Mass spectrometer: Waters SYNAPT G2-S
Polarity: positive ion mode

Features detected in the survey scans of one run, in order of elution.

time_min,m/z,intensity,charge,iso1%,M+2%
2.14,78.978,1.5e2,-,-,-
2.14,111.085,1.3e2,-,-,-
2.14,201.884,1.1e2,-,-,-
2.14,173.926,1.1e2,-,-,-
2.14,224.917,9.8e1,-,-,-
2.14,119.080,8.2e1,-,-,-
2.16,190.928,1.6e2,-,-,-
2.18,219.055,2.7e2,-,-,-
2.18,139.957,2.4e2,-,-,-
2.18,158.969,1.7e2,-,-,-
2.20,140.997,2.4e2,-,-,-
2.20,184.881,2.4e2,-,-,-
2.20,90.970,2.0e2,-,-,-
2.22,301.076,3.8e2,-,-,-
2.22,109.963,1.7e2,-,-,-
2.22,229.138,1.5e2,-,-,-
2.22,309.940,9.7e1,-,-,-
2.22,140.954,9.6e1,-,-,-
2.24,214.915,3.5e2,-,-,-
2.24,98.964,2.5e2,-,-,-
2.24,99.962,2.2e2,-,-,-
2.24,258.885,2.0e2,-,-,-
2.25,134.936,3.7e2,-,-,-
2.25,135.075,1.6e2,-,-,-
2.25,94.959,1.5e2,-,-,-
2.25,199.145,1.2e2,-,-,-
2.27,104.002,4.5e2,-,-,-
2.27,156.956,2.2e2,-,-,-
2.27,96.931,1.5e2,-,-,-
2.27,130.002,1.4e2,-,-,-
2.27,193.916,1.2e2,-,-,-
2.29,179.059,2.2e2,-,-,-
2.29,179.102,1.8e2,-,-,-
2.29,86.011,1.8e2,-,-,-
2.29,127.950,1.7e2,-,-,-
2.29,194.951,1.6e2,-,-,-
2.29,142.958,1.5e2,-,-,-
2.29,93.967,1.2e2,-,-,-
2.29,89.932,1.2e2,-,-,-
2.29,254.867,1.0e2,-,-,-
